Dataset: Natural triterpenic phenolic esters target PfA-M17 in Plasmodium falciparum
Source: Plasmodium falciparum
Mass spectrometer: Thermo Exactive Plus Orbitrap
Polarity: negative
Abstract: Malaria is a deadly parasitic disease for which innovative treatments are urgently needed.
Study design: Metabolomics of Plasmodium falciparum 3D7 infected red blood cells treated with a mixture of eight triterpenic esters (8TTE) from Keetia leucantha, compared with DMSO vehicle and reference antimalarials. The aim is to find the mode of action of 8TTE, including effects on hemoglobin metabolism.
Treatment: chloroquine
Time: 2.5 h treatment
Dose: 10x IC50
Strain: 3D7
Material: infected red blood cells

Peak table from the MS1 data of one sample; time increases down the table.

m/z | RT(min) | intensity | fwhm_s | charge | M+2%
542.378 | 18.70 | 4.3e5 | 10 | - | -
550.383 | 18.70 | 4.1e5 | 6 | - | -
363.227 | 18.70 | 4.0e5 | 7 | - | -
414.248 | 18.70 | 3.9e5 | 6 | - | -
404.240 | 18.70 | 3.8e5 | 3 | - | -
535.373 | 18.70 | 3.8e5 | 5 | - | -
323.196 | 18.70 | 3.7e5 | 10 | - | -
384.310 | 18.70 | 3.6e5 | 7 | - | -
508.373 | 18.70 | 3.3e5 | 17 | - | -
520.373 | 18.70 | 3.2e5 | 3 | - | -
400.268 | 18.70 | 3.2e5 | 8 | - | -
346.222 | 18.71 | 3.0e6 | 6 | 1 | -
519.341 | 18.71 | 2.7e6 | 4 | 1 | -
557.378 | 18.71 | 2.4e6 | 4 | 1 | -
412.305 | 18.71 | 1.7e6 | 5 | 1 | -
399.284 | 18.71 | 1.3e6 | 10 | 1 | -
505.326 | 18.71 | 7.5e5 | 6 | 1 | -
440.300 | 18.71 | 6.4e5 | 7 | - | -
346.183 | 18.71 | 6.3e5 | 4 | - | -
296.175 | 18.71 | 6.2e5 | 4 | - | -
394.294 | 18.71 | 6.0e5 | 5 | - | -
423.285 | 18.71 | 5.5e5 | 5 | - | -
463.352 | 18.71 | 4.6e5 | 5 | - | -
345.186 | 18.71 | 3.2e5 | 2 | - | -
458.310 | 18.72 | 2.2e6 | 5 | 1 | -
306.133 | 18.72 | 2.2e6 | 4 | 1 | -
297.169 | 18.72 | 1.9e6 | 5 | 1 | -
540.399 | 18.72 | 1.2e6 | 7 | 1 | -
498.353 | 18.72 | 1.1e6 | 4 | 1 | -
438.284 | 18.72 | 7.3e5 | 7 | - | -
328.248 | 18.72 | 6.4e5 | 7 | - | -
398.253 | 18.72 | 5.9e5 | 10 | - | -
331.230 | 18.72 | 4.5e5 | 9 | - | -
421.305 | 18.72 | 4.3e5 | 5 | - | -
502.327 | 18.72 | 4.3e5 | 2 | - | -
426.284 | 18.72 | 3.7e5 | 7 | - | -
497.394 | 18.72 | 3.4e5 | 12 | - | -
312.228 | 18.72 | 3.3e5 | 10 | - | -
257.186 | 18.72 | 3.1e6 | 6 | 1 | -
383.290 | 18.72 | 2.6e6 | 6 | 1 | -
575.367 | 18.72 | 1.9e6 | 4 | 1 | -
272.149 | 18.72 | 1.6e6 | 6 | - | -
482.358 | 18.72 | 8.2e5 | 4 | - | -
341.207 | 18.72 | 7.8e5 | 8 | - | -
346.239 | 18.72 | 7.8e5 | 6 | - | -
613.404 | 18.73 | 2.3e6 | 4 | 1 | -
554.378 | 18.73 | 1.7e6 | 6 | 1 | -
579.399 | 18.73 | 1.1e6 | 7 | 1 | -
402.209 | 18.73 | 1.1e6 | 6 | - | -
358.203 | 18.73 | 9.9e5 | 6 | 1 | -
401.213 | 18.73 | 5.6e5 | 5 | - | -
592.394 | 18.73 | 5.5e5 | 6 | - | -
350.232 | 18.73 | 5.2e5 | 6 | - | -
594.409 | 18.73 | 5.2e5 | 11 | - | -
472.148 | 18.73 | 4.8e5 | 4 | - | -
599.389 | 18.73 | 4.3e5 | 8 | - | -
612.420 | 18.73 | 3.4e5 | 11 | - | -
569.342 | 18.73 | 3.3e5 | 4 | - | -
538.383 | 18.74 | 1.2e6 | 7 | 1 | -
271.201 | 18.74 | 9.4e5 | 20 | - | -
577.383 | 18.74 | 6.7e5 | 7 | - | -
266.211 | 18.74 | 6.2e5 | 6 | - | -
382.306 | 18.74 | 5.7e5 | 7 | - | -
555.362 | 18.74 | 5.6e5 | 8 | - | -
581.378 | 18.74 | 5.0e5 | 7 | - | -
567.362 | 18.74 | 3.8e5 | 10 | - | -
301.212 | 18.75 | 3.0e6 | 6 | 1 | -
596.425 | 18.75 | 1.6e6 | 5 | 1 | -
610.404 | 18.75 | 9.2e5 | 6 | 1 | -
607.394 | 18.75 | 7.7e5 | 5 | 1 | -
568.393 | 18.75 | 5.3e5 | 6 | - | -
280.154 | 18.75 | 4.9e5 | 22 | - | -
571.394 | 18.75 | 4.6e5 | 6 | - | -
452.300 | 18.75 | 4.4e5 | 6 | - | -
374.217 | 18.75 | 3.2e5 | 12 | - | -
390.284 | 18.76 | 6.7e5 | 5 | 1 | -
283.173 | 18.77 | 5.5e5 | 22 | - | -
524.404 | 18.77 | 3.6e5 | 12 | - | -
383.253 | 18.78 | 3.2e6 | 6 | 1 | -
425.337 | 18.78 | 2.1e6 | 13 | 1 | -
370.222 | 18.78 | 1.3e6 | 6 | 1 | -
580.430 | 18.78 | 6.9e5 | 6 | 1 | -
290.196 | 18.78 | 5.8e5 | 9 | - | -
443.347 | 18.78 | 3.5e5 | 6 | - | -
598.414 | 18.78 | 3.2e5 | 10 | - | -
321.217 | 18.79 | 5.0e5 | 7 | - | -
318.227 | 18.79 | 4.8e5 | 6 | - | -
626.399 | 18.79 | 4.7e5 | 4 | - | -
283.238 | 18.80 | 1.3e6 | 6 | 1 | -
281.222 | 18.80 | 6.4e5 | 7 | - | -
261.196 | 18.80 | 3.3e5 | 5 | - | -
361.233 | 18.80 | 3.3e5 | 6 | - | -
319.214 | 18.80 | 3.1e5 | 5 | - | -
329.207 | 18.81 | 1.8e6 | 6 | 1 | -
255.170 | 18.81 | 8.7e5 | 7 | - | -
484.374 | 18.81 | 7.4e5 | 8 | 1 | -
380.206 | 18.81 | 7.1e5 | 6 | - | -
412.269 | 18.81 | 3.5e5 | 7 | - | -
360.291 | 18.83 | 1.0e6 | 6 | 1 | -
298.165 | 18.84 | 3.3e6 | 12 | 1 | -
297.170 | 18.84 | 1.5e6 | 5 | 1 | 38
350.196 | 18.84 | 4.3e5 | 8 | - | -
397.305 | 18.85 | 2.7e6 | 8 | 1 | -
293.186 | 18.85 | 1.3e6 | 7 | 1 | -
317.207 | 18.85 | 9.5e5 | 6 | - | -
299.149 | 18.85 | 6.4e5 | 6 | - | -
358.241 | 18.85 | 6.2e5 | 13 | - | -
313.248 | 18.85 | 3.2e5 | 15 | - | -
369.310 | 18.86 | 1.8e6 | 7 | 1 | -
281.186 | 18.86 | 1.1e6 | 8 | 1 | -
583.430 | 18.86 | 4.0e5 | 7 | - | -
496.374 | 18.86 | 3.4e5 | 12 | - | -
615.492 | 18.86 | 3.2e5 | 3 | - | -
458.311 | 18.87 | 1.2e6 | 4 | 1 | -
482.358 | 18.87 | 9.1e5 | 13 | 1 | -
254.211 | 18.87 | 8.4e5 | 5 | - | -
615.420 | 18.87 | 3.7e5 | 4 | - | -
599.425 | 18.87 | 8.5e5 | 5 | 1 | -
342.191 | 18.87 | 6.3e5 | 20 | - | -
601.477 | 18.87 | 4.8e5 | 4 | - | -
340.284 | 18.87 | 4.8e5 | 11 | - | -
617.436 | 18.87 | 4.0e5 | 4 | - | -
538.420 | 18.87 | 3.5e5 | 6 | - | -
267.207 | 18.88 | 1.7e6 | 6 | 1 | -
352.188 | 18.88 | 8.6e5 | 5 | - | -
282.170 | 18.89 | 3.4e6 | 22 | - | -
543.399 | 18.89 | 1.2e6 | 4 | 1 | -
551.404 | 18.89 | 6.5e5 | 6 | - | -
291.183 | 18.89 | 5.3e5 | 15 | - | -
404.263 | 18.89 | 5.1e5 | 5 | - | -
500.368 | 18.89 | 4.1e5 | 5 | - | -
498.389 | 18.90 | 2.0e6 | 7 | 1 | -
541.383 | 18.90 | 1.3e6 | 6 | 1 | -
525.388 | 18.90 | 1.2e6 | 8 | 1 | -
489.352 | 18.90 | 9.8e5 | 6 | 1 | -
304.212 | 18.90 | 5.8e5 | 6 | - | -
299.185 | 18.90 | 5.1e5 | 6 | - | -
310.191 | 18.90 | 5.1e5 | 4 | - | -
569.414 | 18.90 | 4.9e5 | 6 | - | -
345.190 | 18.90 | 4.3e5 | 5 | - | -
585.482 | 18.90 | 4.1e5 | 8 | - | -
283.154 | 18.90 | 3.2e5 | 4 | - | -
308.258 | 18.91 | 2.2e6 | 5 | 1 | -
627.419 | 18.91 | 1.9e6 | 4 | 1 | -
495.342 | 18.91 | 1.8e6 | 6 | 1 | -
539.368 | 18.91 | 1.6e6 | 7 | - | -
565.383 | 18.91 | 1.3e6 | 7 | 1 | -
527.404 | 18.91 | 8.2e5 | 6 | 1 | -
410.289 | 18.91 | 8.1e5 | 6 | 1 | -
497.357 | 18.91 | 7.1e5 | 12 | 1 | -
611.425 | 18.91 | 6.6e5 | 6 | 1 | -
348.199 | 18.91 | 5.9e5 | 8 | - | -
347.203 | 18.91 | 3.3e5 | 6 | - | -
278.151 | 18.91 | 3.3e5 | 4 | - | -
338.269 | 18.92 | 3.2e6 | 6 | 1 | -
542.415 | 18.92 | 1.8e6 | 8 | 1 | -
469.326 | 18.92 | 1.5e6 | 6 | 1 | -
304.167 | 18.92 | 1.0e6 | 4 | - | -
557.378 | 18.92 | 9.5e5 | 9 | 1 | -
250.216 | 18.92 | 8.0e5 | 5 | - | -
551.368 | 18.92 | 7.0e5 | 5 | 1 | -
581.451 | 18.92 | 3.7e5 | 4 | - | -
607.466 | 18.92 | 3.7e5 | 3 | - | -
306.164 | 18.92 | 3.4e5 | 4 | - | -
251.212 | 18.92 | 3.2e5 | 5 | - | -
372.218 | 18.93 | 3.1e6 | 5 | 1 | -
610.441 | 18.93 | 1.2e6 | 6 | 1 | -
537.352 | 18.93 | 1.2e6 | 6 | 1 | -
593.415 | 18.93 | 9.5e5 | 6 | 1 | -
607.394 | 18.93 | 7.3e5 | 6 | 1 | -
609.409 | 18.93 | 7.1e5 | 6 | 1 | -
371.221 | 18.93 | 6.2e5 | 5 | - | -
595.430 | 18.93 | 6.0e5 | 6 | - | -
346.177 | 18.93 | 5.4e5 | 5 | - | -
416.225 | 18.93 | 5.0e5 | 6 | - | -
569.378 | 18.93 | 4.3e5 | 17 | - | -
566.415 | 18.94 | 1.6e6 | 6 | 1 | -
581.378 | 18.94 | 9.3e5 | 13 | 1 | -
335.209 | 18.94 | 8.1e5 | 10 | - | -
608.425 | 18.94 | 8.0e5 | 6 | 1 | -
540.372 | 18.94 | 4.9e5 | 7 | - | -
555.471 | 18.94 | 4.0e5 | 8 | - | -
354.191 | 18.95 | 4.3e5 | 16 | - | -
623.497 | 18.95 | 3.9e5 | 4 | - | -
594.446 | 18.95 | 3.9e5 | 6 | - | -
556.347 | 18.95 | 3.7e5 | 7 | - | -
577.430 | 18.95 | 3.2e5 | 5 | - | -
334.248 | 18.96 | 1.5e6 | 6 | 1 | -
591.399 | 18.96 | 7.0e5 | 5 | 1 | -
429.331 | 18.96 | 4.7e5 | 13 | - | -
645.457 | 18.96 | 3.4e5 | 3 | - | -
329.243 | 18.97 | 2.7e6 | 7 | 1 | -
368.315 | 18.97 | 1.6e6 | 6 | 1 | -
267.170 | 18.97 | 5.4e5 | 7 | - | -
335.196 | 18.97 | 5.2e5 | 6 | - | -
267.134 | 18.97 | 3.8e5 | 4 | - | -
269.222 | 18.97 | 3.4e5 | 8 | - | -
384.237 | 18.98 | 2.3e6 | 6 | 1 | -
389.243 | 18.98 | 9.1e5 | 6 | 1 | -
343.211 | 18.98 | 4.8e5 | 15 | - | -
